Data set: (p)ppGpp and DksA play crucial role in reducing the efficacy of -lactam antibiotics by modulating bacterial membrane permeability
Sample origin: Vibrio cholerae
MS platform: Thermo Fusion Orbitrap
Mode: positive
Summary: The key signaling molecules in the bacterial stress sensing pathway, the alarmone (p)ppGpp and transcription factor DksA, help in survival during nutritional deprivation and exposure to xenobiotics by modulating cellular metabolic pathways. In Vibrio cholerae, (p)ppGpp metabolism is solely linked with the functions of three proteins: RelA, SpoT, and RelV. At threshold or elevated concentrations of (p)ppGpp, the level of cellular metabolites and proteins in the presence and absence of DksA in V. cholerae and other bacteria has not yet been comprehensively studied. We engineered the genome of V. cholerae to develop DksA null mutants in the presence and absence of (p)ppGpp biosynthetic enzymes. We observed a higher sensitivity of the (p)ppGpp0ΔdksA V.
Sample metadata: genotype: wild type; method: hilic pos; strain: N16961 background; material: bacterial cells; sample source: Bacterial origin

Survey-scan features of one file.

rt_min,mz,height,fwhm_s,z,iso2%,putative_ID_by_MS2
7.38,270.1741,1.0e5,9,-,-,
7.38,558.9365,9.9e4,10,-,-,
7.38,267.8309,9.7e4,9,-,-,
7.41,284.9725,4.5e6,16,1,7,
7.41,366.9755,2.3e6,14,1,7,
7.41,250.9491,1.3e6,16,1,-,
7.41,308.9336,6.2e5,11,-,-,
7.41,270.9567,4.4e5,16,-,-,
7.41,390.9367,3.9e5,16,-,-,
7.41,376.9420,3.3e5,14,-,-,
7.41,554.9428,2.7e5,14,-,-,
7.41,472.9398,2.1e5,14,-,-,
7.41,352.9599,1.8e5,14,-,-,
7.41,636.9459,1.8e5,12,-,-,
7.41,204.9675,1.6e5,11,-,-,
7.41,668.8945,1.1e5,12,-,-,
7.41,129.9569,1.0e5,14,-,-,
7.44,132.9050,6.9e5,7,-,-,
7.44,234.9178,4.9e5,7,-,-,
7.44,168.9461,3.1e5,9,-,-,
7.44,274.9103,2.6e5,11,-,-,
7.44,266.9231,2.6e5,7,-,-,
7.44,300.9463,2.1e5,7,-,-,
7.44,348.9262,1.2e5,11,-,-,
7.47,144.9276,1.4e6,11,-,-,
7.47,218.9433,2.4e5,11,-,-,
7.47,78.9558,2.3e5,12,-,-,
7.47,250.8918,2.0e5,5,-,-,
7.47,184.9200,1.5e5,7,-,-,
7.47,226.9047,1.0e5,7,-,-,
7.47,146.9256,1.0e5,9,-,-,
7.47,290.8843,1.0e5,5,-,-,
7.56,160.9015,3.9e5,55,-,-,
7.56,136.9402,2.0e5,51,-,-,
7.71,203.2230,1.5e5,725,1,-,Spermine; C10H26N4 [M+H]+
7.74,136.0618,1.1e5,732,-,-,Adenine; C5H5N5 [M+H]+
8.00,89.1075,1.4e5,165,-,-,C4H12N2 [M+H]+
8.27,72.0810,1.8e5,154,-,-,
8.51,147.1129,1.7e5,11,1,-,
8.63,175.1190,2.7e5,16,1,-,Arginine; C6H14N4O2 [M+H]+
8.63,130.0976,1.5e5,12,1,11,C5H12N3O+
9.93,176.8754,3.2e5,805,-,-,
10.02,94.9297,1.3e5,842,-,-,
10.76,157.1700,1.1e5,37,-,-,
12.71,163.1329,1.1e5,753,-,-,
13.93,140.0020,1.2e5,705,-,-,
15.68,174.1601,1.0e5,215,-,-,C8H20N3O+
17.81,445.1201,1.1e5,275,1,-,
18.16,139.1118,1.9e5,321,-,-,Isophorone; C9H14O [M+H]+
18.25,462.1469,1.3e6,289,1,21,
18.31,419.3157,1.2e5,741,-,-,C26H43O4+
18.46,304.2483,1.3e5,405,-,-,C16H30O4 [M+NH4]+
19.29,122.0813,1.5e5,744,-,-,
19.55,276.1958,1.1e5,12,1,-,
19.61,279.1591,4.4e5,11,1,-,
19.61,149.0234,2.1e5,12,1,-,C8H5O3+
19.61,526.4314,1.6e5,7,1,-,C27H60NO8+
19.61,482.4052,1.5e5,9,1,-,C25H56NO7+
19.61,570.4576,1.3e5,9,1,-,C29H64NO9+
19.61,317.1150,1.3e5,9,1,-,
19.61,438.3790,1.2e5,9,1,-,
19.61,614.4838,1.0e5,9,1,-,
19.61,496.4208,1.0e5,9,1,-,
19.67,297.0583,5.5e5,11,1,18,
19.67,116.0529,1.9e5,11,-,-,C5H10NS+
19.70,391.2844,1.3e5,12,1,-,
19.70,371.3156,1.1e5,14,1,-,C22H43O4+
19.76,174.1601,1.8e5,186,-,-,C8H20N3O+
19.97,532.4395,2.4e5,20,1,6,
19.97,680.4803,2.0e5,20,1,11,C42H67NO4P+
20.00,553.3688,1.6e5,21,1,9,
20.29,242.2844,1.6e6,11,1,1,Tetrabutylammonium; C16H36N [M]+
20.89,130.1591,1.2e5,36,1,-,
21.89,143.1180,1.1e5,131,-,-,C7H15N2O+
